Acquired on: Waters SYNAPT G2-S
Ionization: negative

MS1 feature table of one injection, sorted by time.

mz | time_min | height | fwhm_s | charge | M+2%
684.328 | 4.81 | 9.9e2 | 6 | 1 | -
295.129 | 4.83 | 3.9e3 | 6 | - | -
241.119 | 4.83 | 3.6e3 | 7 | - | -
755.367 | 4.83 | 2.6e3 | 8 | 1 | 20
284.161 | 4.83 | 1.3e3 | 16 | - | -
344.219 | 4.83 | 9.7e2 | 8 | - | -
495.207 | 4.84 | 4.0e3 | 4 | 1 | -
421.145 | 4.84 | 2.1e3 | 4 | - | -
168.989 | 4.84 | 1.6e3 | 25 | - | -
489.131 | 4.84 | 1.5e3 | 5 | - | -
593.328 | 4.84 | 1.3e3 | 4 | - | -
616.364 | 4.84 | 9.0e2 | 7 | - | -
369.122 | 4.84 | 8.7e2 | 6 | - | -
587.249 | 4.86 | 4.4e3 | 4 | - | -
513.302 | 4.86 | 3.1e3 | 5 | 1 | -
571.282 | 4.86 | 1.6e3 | 5 | - | -
754.371 | 4.86 | 1.1e3 | 6 | - | -
557.118 | 4.86 | 9.5e2 | 4 | - | -
736.324 | 4.88 | 5.3e3 | 4 | 1 | 12
550.213 | 4.88 | 4.4e3 | 5 | 1 | -
867.454 | 4.88 | 4.3e3 | 6 | 1 | -
889.436 | 4.88 | 2.7e3 | 9 | 1 | -
590.258 | 4.88 | 2.1e3 | 8 | 1 | -
376.179 | 4.88 | 1.6e3 | 5 | 1 | -
572.198 | 4.88 | 1.2e3 | 5 | - | -
552.229 | 4.90 | 4.1e3 | 5 | 1 | -
457.240 | 4.90 | 3.6e3 | 11 | 1 | -
160.041 | 4.91 | 4.2e3 | 6 | - | -
542.291 | 4.91 | 2.0e3 | 16 | - | -
529.297 | 4.91 | 1.9e3 | 10 | 1 | -
626.350 | 4.91 | 1.5e3 | 10 | 1 | -
172.098 | 4.91 | 1.0e3 | 6 | - | -
563.283 | 4.91 | 1.0e3 | 7 | - | -
583.307 | 4.93 | 4.1e3 | 6 | 1 | -
694.349 | 4.93 | 3.3e3 | 6 | 1 | -
608.266 | 4.93 | 1.9e3 | 7 | - | -
490.234 | 4.93 | 1.4e3 | 6 | - | -
484.277 | 4.93 | 1.3e3 | 7 | - | -
802.394 | 4.93 | 1.3e3 | 7 | - | -
518.281 | 4.93 | 1.2e3 | 12 | - | -
551.247 | 4.93 | 1.1e3 | 9 | - | -
562.261 | 4.93 | 9.0e2 | 18 | - | -
665.287 | 4.95 | 7.3e3 | 6 | 1 | -
559.307 | 4.95 | 3.2e3 | 6 | 1 | -
370.069 | 4.95 | 3.1e3 | 6 | - | -
550.251 | 4.95 | 1.7e3 | 7 | - | -
429.234 | 4.95 | 1.7e3 | 7 | - | -
392.050 | 4.95 | 1.5e3 | 5 | - | -
542.281 | 4.95 | 1.2e3 | 8 | - | -
316.947 | 4.95 | 1.1e3 | 104 | - | -
572.233 | 4.95 | 9.6e2 | 12 | - | -
690.355 | 4.98 | 3.5e3 | 7 | 1 | -
660.318 | 4.98 | 3.1e3 | 8 | 1 | 37
471.256 | 4.98 | 2.5e3 | 10 | - | -
242.943 | 4.98 | 1.0e3 | 39 | - | -
762.336 | 4.98 | 9.1e2 | 5 | - | -
559.272 | 4.98 | 8.5e2 | 14 | - | -
404.192 | 4.99 | 6.7e3 | 6 | 1 | -
588.241 | 4.99 | 6.3e3 | 6 | 1 | -
603.298 | 4.99 | 2.1e3 | 7 | 1 | -
357.250 | 4.99 | 2.0e3 | 7 | - | -
428.214 | 4.99 | 1.8e3 | 17 | 1 | -
584.340 | 4.99 | 1.4e3 | 9 | - | -
740.351 | 4.99 | 1.3e3 | 10 | 1 | -
472.179 | 4.99 | 1.2e3 | 13 | - | -
383.230 | 4.99 | 9.2e2 | 12 | - | -
472.240 | 5.01 | 7.1e3 | 8 | 1 | -
484.240 | 5.01 | 6.8e3 | 8 | 1 | -
727.408 | 5.01 | 2.9e3 | 5 | 1 | -
515.282 | 5.01 | 2.4e3 | 9 | 1 | -
600.299 | 5.01 | 2.3e3 | 8 | - | -
442.230 | 5.01 | 2.2e3 | 14 | 1 | -
613.282 | 5.01 | 8.8e2 | 10 | - | -
454.230 | 5.01 | 8.5e2 | 11 | - | -
442.229 | 5.03 | 2.5e3 | 14 | 1 | -
344.182 | 5.03 | 1.2e3 | 8 | - | -
506.223 | 5.03 | 1.1e3 | 10 | - | -
298.177 | 5.03 | 1.1e3 | 15 | - | -
614.386 | 5.03 | 1.0e3 | 8 | - | -
749.384 | 5.03 | 9.9e2 | 10 | 1 | -
655.344 | 5.03 | 9.6e2 | 13 | - | -
600.259 | 5.03 | 8.5e2 | 10 | - | -
615.309 | 5.04 | 4.0e3 | 6 | - | -
442.266 | 5.04 | 2.4e3 | 9 | 1 | -
361.140 | 5.04 | 2.1e3 | 6 | - | -
146.061 | 5.04 | 1.9e3 | 6 | - | -
190.051 | 5.04 | 1.8e3 | 8 | - | -
207.012 | 5.04 | 1.7e3 | 11 | - | -
678.355 | 5.04 | 1.3e3 | 8 | - | -
581.292 | 5.04 | 1.0e3 | 13 | 1 | -
261.124 | 5.06 | 4.0e3 | 8 | 1 | -
329.111 | 5.06 | 1.7e3 | 11 | - | -
470.261 | 5.06 | 1.4e3 | 5 | - | -
700.348 | 5.06 | 1.3e3 | 7 | 1 | -
670.339 | 5.06 | 1.2e3 | 9 | - | -
657.356 | 5.06 | 1.1e3 | 6 | - | -
468.318 | 5.06 | 8.8e2 | 5 | - | -
657.429 | 5.06 | 8.6e2 | 6 | - | -
293.063 | 5.08 | 2.6e3 | 7 | - | -
357.214 | 5.08 | 2.4e3 | 28 | 1 | -
349.165 | 5.08 | 2.1e3 | 11 | 1 | -
341.182 | 5.08 | 1.2e3 | 17 | - | -
253.051 | 5.08 | 1.1e3 | 4 | - | -
513.266 | 5.08 | 1.1e3 | 16 | - | -
314.208 | 5.10 | 2.8e3 | 9 | 1 | -
486.255 | 5.10 | 2.1e3 | 16 | 1 | -
689.335 | 5.10 | 1.8e3 | 8 | - | -
499.287 | 5.10 | 1.7e3 | 8 | - | -
713.417 | 5.10 | 1.3e3 | 8 | - | -
379.195 | 5.10 | 1.1e3 | 17 | - | -
622.286 | 5.10 | 9.7e2 | 9 | - | -
575.299 | 5.10 | 9.4e2 | 12 | - | -
802.377 | 5.10 | 9.1e2 | 4 | 1 | -
676.304 | 5.11 | 3.1e3 | 6 | 1 | -
401.240 | 5.11 | 2.2e3 | 10 | 1 | -
343.198 | 5.11 | 2.0e3 | 11 | - | -
573.287 | 5.11 | 1.8e3 | 11 | - | -
516.266 | 5.11 | 1.8e3 | 9 | - | -
658.340 | 5.11 | 1.4e3 | 11 | - | -
356.183 | 5.11 | 1.1e3 | 6 | - | -
530.257 | 5.11 | 1.1e3 | 7 | - | -
451.217 | 5.11 | 9.5e2 | 9 | - | -
558.288 | 5.13 | 3.3e3 | 12 | 1 | -
301.119 | 5.13 | 3.1e3 | 5 | - | -
654.345 | 5.13 | 2.4e3 | 7 | - | -
447.188 | 5.13 | 2.1e3 | 12 | 1 | -
498.255 | 5.13 | 1.8e3 | 10 | - | -
376.145 | 5.13 | 1.8e3 | 7 | - | -
492.209 | 5.13 | 1.2e3 | 7 | - | -
192.066 | 5.13 | 1.1e3 | 13 | - | -
469.243 | 5.13 | 9.8e2 | 6 | - | -
725.380 | 5.16 | 6.3e3 | 6 | 1 | -
629.324 | 5.16 | 5.7e3 | 9 | 1 | -
572.303 | 5.16 | 3.3e3 | 14 | 1 | -
709.397 | 5.16 | 2.6e3 | 6 | - | -
533.234 | 5.16 | 2.3e3 | 12 | - | -
172.098 | 5.16 | 1.8e3 | 8 | - | -
380.181 | 5.16 | 1.1e3 | 6 | - | -
275.103 | 5.16 | 9.8e2 | 9 | - | -
214.108 | 5.16 | 9.2e2 | 12 | - | -
745.372 | 5.16 | 8.7e2 | 9 | - | -
404.191 | 5.18 | 6.8e3 | 6 | 1 | -
182.083 | 5.18 | 1.6e3 | 10 | - | -
333.134 | 5.18 | 1.2e3 | 6 | - | -
293.150 | 5.18 | 1.0e3 | 7 | - | -
372.177 | 5.18 | 9.4e2 | 6 | - | -
617.298 | 5.18 | 9.2e2 | 10 | - | -
733.325 | 5.19 | 3.8e3 | 7 | 1 | 20
355.173 | 5.19 | 2.1e3 | 6 | - | -
456.245 | 5.19 | 1.9e3 | 11 | - | -
590.257 | 5.19 | 1.9e3 | 8 | 1 | 23
499.253 | 5.19 | 1.7e3 | 13 | - | -
817.393 | 5.19 | 1.3e3 | 5 | - | -
569.290 | 5.19 | 9.5e2 | 10 | - | -
588.301 | 5.19 | 8.9e2 | 17 | - | -
174.956 | 5.21 | 3.8e3 | 137 | - | -
626.361 | 5.21 | 2.8e3 | 6 | 1 | -
385.281 | 5.21 | 1.9e3 | 6 | 1 | -
513.339 | 5.21 | 1.8e3 | 5 | 1 | -
485.308 | 5.21 | 1.7e3 | 8 | 1 | -
314.106 | 5.21 | 1.6e3 | 7 | - | -
754.371 | 5.21 | 1.0e3 | 10 | 1 | -
315.133 | 5.21 | 9.7e2 | 6 | - | -
348.157 | 5.21 | 9.6e2 | 10 | - | -
257.139 | 5.23 | 2.9e3 | 11 | 1 | -
468.245 | 5.23 | 2.4e3 | 9 | - | -
640.344 | 5.23 | 1.6e3 | 4 | - | -
639.345 | 5.23 | 1.4e3 | 8 | - | -
621.289 | 5.23 | 9.0e2 | 11 | - | -
414.235 | 5.24 | 5.1e3 | 7 | 1 | -
764.358 | 5.24 | 1.3e3 | 6 | 1 | -
763.363 | 5.24 | 1.2e3 | 6 | - | -
436.217 | 5.24 | 1.2e3 | 7 | - | -
595.318 | 5.24 | 9.1e2 | 9 | - | -
504.205 | 5.24 | 8.9e2 | 4 | - | -
265.106 | 5.26 | 7.2e3 | 6 | 1 | -
347.113 | 5.26 | 3.0e3 | 4 | - | -
461.206 | 5.26 | 2.7e3 | 4 | 1 | -
333.093 | 5.26 | 2.2e3 | 6 | - | -
290.047 | 5.26 | 1.4e3 | 6 | - | -
225.113 | 5.26 | 1.2e3 | 7 | - | -
460.223 | 5.26 | 1.2e3 | 5 | - | -
379.175 | 5.26 | 1.1e3 | 14 | - | -
717.430 | 5.26 | 9.9e2 | 7 | - | -
369.095 | 5.26 | 9.4e2 | 3 | - | -
401.080 | 5.26 | 9.2e2 | 5 | - | -
263.140 | 5.28 | 1.1e3 | 8 | - | -
383.080 | 5.28 | 9.6e2 | 5 | - | -
739.360 | 5.30 | 4.6e3 | 8 | 1 | -
458.297 | 5.30 | 2.5e3 | 8 | 1 | -
558.231 | 5.30 | 2.3e3 | 6 | - | -
577.265 | 5.30 | 2.2e3 | 6 | - | -
399.224 | 5.30 | 2.2e3 | 11 | - | -
761.343 | 5.30 | 1.8e3 | 9 | 1 | -
813.406 | 5.30 | 1.4e3 | 6 | - | -
650.312 | 5.30 | 1.0e3 | 7 | - | -
783.325 | 5.30 | 1.0e3 | 6 | - | -
673.348 | 5.30 | 9.6e2 | 11 | - | -
231.077 | 5.30 | 9.0e2 | 7 | - | -
854.472 | 5.30 | 8.9e2 | 6 | - | -
